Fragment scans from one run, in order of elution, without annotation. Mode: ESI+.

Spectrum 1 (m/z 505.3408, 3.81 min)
+++ [> 30 %]: m/z 505.3336
++ [5–30 %]: m/z 59.0622 59.0677 496.8737
+ [≤ 5 %]: m/z 133.0673

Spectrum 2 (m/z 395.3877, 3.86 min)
+++ [> 30 %]: m/z 274.9341 378.2478 395.3867
++ [5–30 %]: m/z 59.0634 69.0718 98.9757 123.1179 133.0830 134.0936 171.1145 195.0356 195.1255 196.1375 201.0428 232.9792 249.1852 267.1948 282.2045 292.9429 293.0106 313.1791 314.9903 324.2101 324.2284 334.9546 334.9874 335.0515 360.2396 377.2928 377.3904 378.2064 378.3349
+ [≤ 5 %]: m/z 232.9266 335.0893 360.1927 360.3079

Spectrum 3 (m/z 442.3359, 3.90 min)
+++ [> 30 %]: m/z 425.3096 442.3353
++ [5–30 %]: m/z 59.0516 117.0914 175.1353 233.1714 291.2124 365.1945 382.1859 384.3115 389.3812 407.3876 424.3550 425.3965
+ [≤ 5 %]: m/z 59.0641 217.9300 407.3429 425.2657

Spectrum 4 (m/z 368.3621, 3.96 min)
+++ [> 30 %]: m/z 59.0635 101.0594 351.2384
++ [5–30 %]: m/z 87.0496 113.1329 131.0766 149.0233 175.1414 195.0328 221.0804 333.1976 351.2046 351.2892 351.3060
+ [≤ 5 %]: m/z 350.3346 351.1619

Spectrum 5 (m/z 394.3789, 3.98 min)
+++ [> 30 %]: m/z 59.0624 377.3226 394.3769
++ [5–30 %]: m/z 89.0605 133.0867 195.1207 232.9858 293.0045 353.0200 359.2149 359.2540 377.2563
+ [≤ 5 %]: m/z 333.9893

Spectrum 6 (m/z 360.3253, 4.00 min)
+++ [> 30 %]: m/z 163.0748 360.3273
++ [5–30 %]: m/z 105.0360 105.0715 122.0967 343.0930 343.1536
+ [≤ 5 %]: m/z 324.2167

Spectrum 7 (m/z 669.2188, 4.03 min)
+++ [> 30 %]: m/z 669.2198
++ [5–30 %]: m/z 59.0631 238.1641 548.9587
+ [≤ 5 %]: m/z 195.0401 440.8451 542.4670

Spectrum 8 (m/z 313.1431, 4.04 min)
+++ [> 30 %]: m/z 91.0555 149.0222
++ [5–30 %]: m/z 119.0898 130.1203 205.0893 296.2010 313.1455
+ [≤ 5 %]: m/z 118.0882 222.1205

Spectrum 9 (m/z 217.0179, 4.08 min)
+++ [> 30 %]: m/z 217.0176
++ [5–30 %]: m/z 83.0481 98.9753 111.0456 155.0687 173.0797 175.9868
+ [≤ 5 %]: m/z 55.0562 113.0595 115.9664 127.0742 133.9759 157.9743 158.0096 173.1104 180.9118 199.0991 200.0901

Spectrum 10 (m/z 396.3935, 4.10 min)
+++ [> 30 %]: m/z 59.0620 149.0235 379.2102 396.3949
++ [5–30 %]: m/z 71.0876 87.0434 101.0602 113.1353 234.9102 249.0784 261.1500 351.2225 361.2098 379.2346 379.2608
+ [≤ 5 %]: m/z 217.1409

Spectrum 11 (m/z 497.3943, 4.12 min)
+++ [> 30 %]: m/z 497.3907
++ [5–30 %]: m/z 59.0641 184.0795 283.1773 284.1727 377.0881 377.2910 395.0761 437.3028 480.2956
+ [≤ 5 %]: m/z 125.0052 177.1107 415.2141 415.2659 480.4178

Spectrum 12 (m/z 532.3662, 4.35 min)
+++ [> 30 %]: m/z 195.0353
++ [5–30 %]: m/z 116.9684 352.2611

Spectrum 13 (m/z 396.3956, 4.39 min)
+++ [> 30 %]: m/z 59.0630 149.0239 396.3982
++ [5–30 %]: m/z 101.0603 261.1474 379.2079

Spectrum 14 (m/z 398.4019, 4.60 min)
+++ [> 30 %]: m/z 59.0623 338.3393
++ [5–30 %]: m/z 60.0661 123.1123 142.1211 303.3138 321.3185 339.3252 339.3430 381.2476 398.3971
+ [≤ 5 %]: m/z 175.1344

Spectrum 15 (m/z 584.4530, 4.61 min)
+++ [> 30 %]: m/z 177.0900 584.4538
++ [5–30 %]: m/z 195.0359 196.0340 371.0592 371.2043 372.0551
+ [≤ 5 %]: m/z 133.0658 371.2329 372.0415 389.0510 389.0801 390.0557 390.0745 462.3033 549.4203 567.4577 567.4724

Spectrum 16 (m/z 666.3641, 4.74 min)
+++ [> 30 %]: m/z 621.3079 666.3665
++ [5–30 %]: m/z 509.1832 565.2413

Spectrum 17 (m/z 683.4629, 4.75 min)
+++ [> 30 %]: m/z 683.4603
++ [5–30 %]: m/z 59.0625 455.1180 511.1786 567.2529 622.3099 623.3052 623.3241 624.4285 666.3436
+ [≤ 5 %]: m/z 195.0371 219.1740 223.0522 335.1693 454.1261 510.1755 510.1979 662.7973 681.2982

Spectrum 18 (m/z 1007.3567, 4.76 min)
+++ [> 30 %]: m/z 895.2281 1007.3523
++ [5–30 %]: m/z 951.2877
+ [≤ 5 %]: m/z 479.0776

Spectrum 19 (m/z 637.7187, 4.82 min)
+++ [> 30 %]: m/z 509.1854 621.3091
++ [5–30 %]: m/z 223.0522 279.1150 335.1776 453.1229 565.2483
+ [≤ 5 %]: m/z 271.2062

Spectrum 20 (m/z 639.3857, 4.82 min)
+++ [> 30 %]: m/z 510.1885 566.2504 622.3117
++ [5–30 %]: m/z 223.0524 271.2065 272.2099 279.1157 280.1189 335.1783 336.1818 453.1234 454.1270 509.1855 565.2481 621.3105

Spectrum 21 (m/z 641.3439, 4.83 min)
+++ [> 30 %]: m/z 624.3193
++ [5–30 %]: m/z 511.1911 512.1935 568.2552 641.3445
+ [≤ 5 %]: m/z 567.2537 623.3158

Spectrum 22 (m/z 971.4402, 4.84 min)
+++ [> 30 %]: m/z 621.3098 622.3127 683.2262
++ [5–30 %]: m/z 509.1885 622.2762 638.3354 639.3325 639.3564 660.4046 684.2396 971.4390
+ [≤ 5 %]: m/z 279.1221 565.2360

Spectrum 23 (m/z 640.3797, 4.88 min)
+++ [> 30 %]: m/z 623.3163
++ [5–30 %]: m/z 510.1891 511.1922 567.2547
+ [≤ 5 %]: m/z 455.1289 566.2516

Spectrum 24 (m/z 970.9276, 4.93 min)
+++ [> 30 %]: m/z 621.3099 638.3354
++ [5–30 %]: m/z 509.1872 565.2504 622.3239 645.3153 683.2086 683.2302

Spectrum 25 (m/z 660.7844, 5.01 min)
+++ [> 30 %]: m/z 184.0704 660.7830
++ [5–30 %]: m/z 565.2579 600.4357 621.2963 621.3243 643.4683 652.2637 652.2803

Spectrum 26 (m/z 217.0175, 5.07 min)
+++ [> 30 %]: m/z 217.0181
++ [5–30 %]: m/z 111.0455 155.0688 173.0805 175.9838
+ [≤ 5 %]: m/z 55.0567 83.0496 98.9754 101.0614 113.0656 115.9629 127.0781 130.9069 133.9709 157.9754 158.0131 199.1030

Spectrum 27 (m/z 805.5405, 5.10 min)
+++ [> 30 %]: m/z 770.5120 788.5174 805.5499
++ [5–30 %]: m/z 184.0705 219.1750 334.1754 352.1883 514.2943 552.3487 570.3631 714.4415 732.4561

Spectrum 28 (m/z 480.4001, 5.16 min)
+++ [> 30 %]: m/z 445.3695
++ [5–30 %]: m/z 139.0793 289.2922 307.2993 463.3815 480.4028
+ [≤ 5 %]: m/z 223.0625 385.3440

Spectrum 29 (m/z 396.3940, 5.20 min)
+++ [> 30 %]: m/z 59.0626 149.0223 379.2101 396.3920
++ [5–30 %]: m/z 55.0595 101.0613 217.1425 249.0682 261.1511
+ [≤ 5 %]: m/z 119.0687 379.3014

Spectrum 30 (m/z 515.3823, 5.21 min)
+++ [> 30 %]: m/z 59.0611 515.3853
++ [5–30 %]: m/z 498.3041
+ [≤ 5 %]: m/z 237.0829 352.8780 394.9644

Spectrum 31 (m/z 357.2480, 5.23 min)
+++ [> 30 %]: m/z 340.3606 357.2488
++ [5–30 %]: m/z 264.2704 348.2404

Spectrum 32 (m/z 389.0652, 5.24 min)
+++ [> 30 %]: m/z 195.0356
++ [5–30 %]: m/z 116.9677 371.0543 389.0641
+ [≤ 5 %]: m/z 134.9776

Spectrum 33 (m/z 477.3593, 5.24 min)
+++ [> 30 %]: m/z 335.1785 361.0963 417.1548
++ [5–30 %]: m/z 59.0635 193.0462 195.0333 215.1454 223.0500 271.2020 271.2214 279.1014 279.1236 477.3660
+ [≤ 5 %]: m/z 305.0357

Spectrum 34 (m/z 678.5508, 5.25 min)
+++ [> 30 %]: m/z 678.5491
++ [5–30 %]: m/z 184.0729 185.0746 186.0774
+ [≤ 5 %]: m/z 187.0893

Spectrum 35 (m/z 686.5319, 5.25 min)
+++ [> 30 %]: m/z 184.0770 638.4559 675.5453
++ [5–30 %]: m/z 514.4561 686.5381

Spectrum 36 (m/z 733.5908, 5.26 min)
+++ [> 30 %]: m/z 184.0745 675.5416
++ [5–30 %]: m/z 657.5269 733.5831 733.6010

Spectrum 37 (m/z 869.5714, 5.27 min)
+++ [> 30 %]: m/z 675.5411
++ [5–30 %]: m/z 184.0733 869.5782

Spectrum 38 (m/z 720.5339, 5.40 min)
+++ [> 30 %]: m/z 621.3450 720.5342
++ [5–30 %]: m/z 518.5032 690.9921
+ [≤ 5 %]: m/z 184.0739 461.7919 500.4795 680.4489 718.2296

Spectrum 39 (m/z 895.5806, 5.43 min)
+++ [> 30 %]: m/z 701.5589
++ [5–30 %]: m/z 184.0728

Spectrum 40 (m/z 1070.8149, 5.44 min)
+++ [> 30 %]: m/z 1070.8086
++ [5–30 %]: m/z 720.5264 723.5406 739.5151
+ [≤ 5 %]: m/z 500.4660 540.4938 621.3196 621.3515 664.4570 680.4180 701.5410 701.5892 723.5104 723.5690 724.5152 724.5318 724.5608 725.5356 725.5469 739.5466 812.0619 863.5068 876.5406 877.3201 1067.3478

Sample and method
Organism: Homo sapiens
Study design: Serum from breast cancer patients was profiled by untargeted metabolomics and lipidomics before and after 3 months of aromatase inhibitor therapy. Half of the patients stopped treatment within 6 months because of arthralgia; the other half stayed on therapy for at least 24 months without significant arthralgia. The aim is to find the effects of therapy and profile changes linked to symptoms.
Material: serum
Time: baseline
Clinical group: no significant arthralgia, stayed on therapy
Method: positive mode
Treatment: before aromatase inhibitor therapy
Project: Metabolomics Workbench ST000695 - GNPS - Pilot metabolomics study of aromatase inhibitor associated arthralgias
